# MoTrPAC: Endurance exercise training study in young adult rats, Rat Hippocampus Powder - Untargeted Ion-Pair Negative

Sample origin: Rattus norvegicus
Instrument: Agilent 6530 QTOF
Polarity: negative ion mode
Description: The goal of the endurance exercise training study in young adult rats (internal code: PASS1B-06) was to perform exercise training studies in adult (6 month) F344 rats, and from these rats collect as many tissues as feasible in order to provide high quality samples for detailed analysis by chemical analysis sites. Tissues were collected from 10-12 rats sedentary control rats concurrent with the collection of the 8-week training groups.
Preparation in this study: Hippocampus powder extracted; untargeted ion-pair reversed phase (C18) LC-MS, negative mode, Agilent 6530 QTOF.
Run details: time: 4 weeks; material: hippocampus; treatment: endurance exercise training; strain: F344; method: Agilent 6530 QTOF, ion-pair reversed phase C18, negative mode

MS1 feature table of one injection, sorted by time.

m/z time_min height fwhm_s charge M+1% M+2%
530.919 0.25 1.2e3 18 - - -
654.918 0.25 1.1e3 8 - - -
141.017 0.30 2.9e3 15 - - -
59.015 0.32 3.7e3 9 - - -
127.002 0.32 1.2e3 10 - - -
310.202 0.33 2.9e3 5 - - -
574.950 0.40 1.4e3 13 - - -
612.914 0.40 1.1e3 23 - - -
614.922 0.43 1.4e3 13 - - -
119.036 0.43 1.3e3 21 - - -
616.927 0.45 1.6e3 10 - - -
534.918 0.47 1.5e3 36 - - -
622.975 0.48 1.2e3 14 - - -
512.933 0.53 1.1e3 4 - - -
692.919 0.55 1.3e3 10 - - -
61.989 0.57 2.4e3 5 - - -
510.935 0.58 1.3e3 20 - - -
482.981 0.58 1.3e3 33 - - -
217.003 0.63 2.1e3 17 - - -
716.918 0.65 1.2e3 8 - - -
650.932 0.73 1.1e3 13 - - -
674.934 0.75 1.5e3 11 - - -
662.992 0.75 1.2e3 5 - - -
558.963 0.77 1.1e3 14 - - -
616.918 0.78 1.6e3 24 1 27 -
540.971 0.80 1.4e3 14 - - -
574.957 0.82 1.5e3 31 - - -
518.950 0.83 1.3e3 21 - - -
618.918 0.92 1.3e3 36 - - -
1062.019 0.95 4.9e3 6 - - -
1155.974 0.95 4.2e3 4 - - -
1051.945 0.95 3.4e3 5 - - -
1079.939 0.97 3.3e3 6 - - -
520.973 1.00 2.9e3 6 - - -
918.940 1.02 2.7e3 6 - - -
569.029 1.02 2.4e3 5 - - -
1080.947 1.02 1.9e3 5 - - -
690.939 1.03 3.7e3 5 - - -
1012.902 1.05 2.2e3 9 - - -
561.022 1.08 4.6e3 5 - - -
676.980 1.08 4.0e3 4 - - -
1050.937 1.08 3.8e3 6 - - -
1036.959 1.08 3.8e3 4 - - -
397.005 1.08 3.6e3 4 - - -
1066.932 1.10 3.7e3 10 - - -
159.000 1.10 3.5e3 6 - - -
1096.913 1.10 3.4e3 8 - - -
1026.003 1.10 3.2e3 5 - - -
469.059 1.10 2.5e3 5 - - -
984.930 1.10 2.2e3 5 - - -
1151.922 1.10 2.2e3 8 - - -
1195.930 1.12 5.2e3 5 1 112 71
829.040 1.12 5.1e3 5 - - -
1039.914 1.12 5.0e3 4 - - -
1113.936 1.12 5.0e3 5 - - -
1097.890 1.12 4.9e3 4 - - -
1064.944 1.12 4.9e3 8 2 66 -
1048.902 1.12 4.7e3 5 - - -
1148.927 1.12 4.7e3 11 - - -
1131.416 1.12 4.7e3 5 2 118 -
1060.957 1.12 4.6e3 5 - - -
1137.908 1.12 4.6e3 8 - - -
999.912 1.12 4.5e3 5 - - -
1016.951 1.12 4.3e3 5 - - -
1082.421 1.12 4.2e3 4 2 121 -
942.865 1.12 4.1e3 5 - - -
323.018 1.12 4.1e3 5 - - -
782.974 1.12 4.1e3 11 - - -
1107.932 1.12 4.0e3 7 - - -
1025.876 1.12 4.0e3 6 - - -
1180.408 1.12 4.0e3 5 - - -
1073.435 1.12 3.9e3 5 1 102 -
1009.026 1.12 3.8e3 5 - - -
1027.004 1.12 3.7e3 5 - - -
1098.953 1.12 3.6e3 4 - - -
1146.946 1.12 3.6e3 6 - - -
1115.438 1.12 3.5e3 5 2 150 -
1181.906 1.12 3.4e3 6 - - -
1038.852 1.12 3.4e3 5 - - -
1033.432 1.12 3.4e3 5 2 129 -
1090.411 1.12 3.3e3 6 - - -
748.901 1.12 3.3e3 5 - - -
1179.409 1.12 3.2e3 7 - - -
982.939 1.12 3.2e3 5 - - -
1155.439 1.12 3.2e3 6 1 116 -
1048.961 1.12 3.1e3 6 1 85 -
846.877 1.12 3.1e3 6 - - -
1142.960 1.12 3.0e3 6 - - -
1138.402 1.12 2.9e3 6 - - -
1083.926 1.12 2.7e3 6 - - -
749.032 1.12 2.5e3 5 - - -
799.037 1.12 2.4e3 5 - - -
783.061 1.12 2.2e3 5 - - -
941.933 1.12 2.2e3 4 - - -
946.988 1.12 2.0e3 7 - - -
1147.446 1.12 2.0e3 5 2 210 -
999.962 1.12 2.0e3 9 - - -
520.985 1.12 2.0e3 5 - - -
353.965 1.12 1.9e3 8 - - -
983.939 1.13 4.5e3 5 2 65 -
1107.008 1.13 4.4e3 5 - - -
847.016 1.13 4.2e3 5 - - -
1122.428 1.13 4.0e3 5 2 206 -
1015.950 1.13 3.7e3 5 - - -
942.925 1.13 3.5e3 5 - - -
950.918 1.13 3.2e3 5 - - -
1041.423 1.13 3.2e3 4 2 120 -
1196.435 1.13 3.1e3 4 2 191 -
650.915 1.13 3.1e3 5 - - -
1106.442 1.13 3.0e3 6 1 84 -
1093.914 1.13 2.9e3 9 1 82 -
1145.902 1.13 2.9e3 7 - - -
934.940 1.13 2.8e3 5 - - -
929.023 1.13 2.6e3 5 - - -
731.056 1.13 2.5e3 5 - - -
1017.451 1.13 2.2e3 4 - - -
717.027 1.15 2.1e3 6 - - -
242.080 1.22 4.6e3 3 - - -
361.138 1.22 3.6e3 4 - - -
316.117 1.22 2.9e3 4 - - -
271.004 1.23 3.9e3 3 - - -
278.982 1.23 3.7e3 3 - - -
794.108 1.23 3.4e3 4 - - -
667.231 1.23 3.4e3 3 - - -
528.108 1.23 3.3e3 3 - - -
286.978 1.23 3.2e3 4 - - -
653.120 1.23 2.5e3 4 - - -
410.128 1.25 4.6e3 4 - - -
459.140 1.25 3.2e3 6 - - -
778.136 1.25 2.6e3 3 - - -
537.007 1.25 2.3e3 4 - - -
464.078 1.25 1.2e3 4 - - -
884.163 1.26 3.6e3 4 - - -
508.123 1.26 2.6e3 4 - - -
394.106 1.26 1.9e3 7 - - -
993.309 1.26 1.2e3 5 - - -
770.267 1.28 3.0e3 4 - - -
364.093 1.28 2.8e3 6 - - -
601.202 1.30 4.6e3 5 1 24 -
466.123 1.30 3.3e3 10 - - -
470.134 1.30 2.3e3 4 - - -
857.286 1.30 1.8e3 4 - - -
664.303 1.30 1.6e3 4 - - -
988.355 1.30 1.5e3 4 - - -
1067.343 1.30 1.2e3 5 - - -
1125.479 1.31 1.4e3 4 - - -
669.203 1.31 1.3e3 6 - - -
385.146 1.31 1.3e3 8 - - -
538.271 1.31 1.3e3 4 - - -
476.189 1.31 1.3e3 5 - - -
1041.494 1.33 5.2e3 4 1 56 -
407.201 1.33 2.5e3 4 - - -
669.340 1.33 2.4e3 5 - - -
1193.618 1.33 1.7e3 4 - - -
539.198 1.33 1.3e3 8 - - -
1045.011 1.35 5.0e3 7 - - -
1073.395 1.35 3.7e3 5 1 60 40
1079.451 1.35 2.2e3 5 1 65 -
277.060 1.35 1.8e3 6 - - -
634.229 1.35 1.5e3 4 - - -
801.336 1.35 1.2e3 4 - - -
595.317 1.36 5.1e3 4 - - -
452.138 1.36 3.4e3 3 - - -
283.114 1.36 2.2e3 5 - - -
796.284 1.36 2.0e3 4 - - -
686.237 1.36 1.8e3 4 - - -
670.266 1.36 1.7e3 5 - - -
430.150 1.36 1.6e3 5 - - -
590.266 1.38 1.4e3 5 - - -
313.129 1.40 5.2e3 4 - - -
716.285 1.40 4.9e3 5 - - -
847.355 1.40 4.3e3 3 - - -
397.113 1.40 1.3e3 7 - - -
293.064 1.40 1.2e3 6 - - -
265.027 1.41 4.9e3 4 - - -
867.254 1.41 4.9e3 4 1 35 -
454.144 1.41 4.2e3 4 - - -
909.302 1.41 4.0e3 3 - - -
768.282 1.41 3.8e3 4 - - -
448.092 1.41 3.5e3 4 - - -
1050.319 1.41 3.3e3 4 - - -
617.147 1.41 2.8e3 5 - - -
543.170 1.41 2.5e3 4 - - -
242.080 1.41 2.2e3 8 - - -
905.205 1.41 2.2e3 4 - - -
748.215 1.41 1.9e3 5 - - -
879.286 1.41 1.9e3 4 - - -
951.345 1.41 1.4e3 4 - - -
919.252 1.43 5.2e3 5 - - -
778.232 1.43 4.9e3 5 1 34 -
1018.224 1.43 4.4e3 5 1 36 -
835.157 1.43 3.9e3 5 - - -
1060.269 1.43 3.6e3 6 1 33 -
694.139 1.43 3.5e3 5 - - -
758.167 1.43 3.3e3 6 - - -
553.120 1.43 3.1e3 4 - - -
1008.274 1.43 3.1e3 4 - - -
1030.254 1.43 2.1e3 4 - - -
1191.335 1.43 2.0e3 4 - - -
982.993 1.43 2.0e3 42 - - -
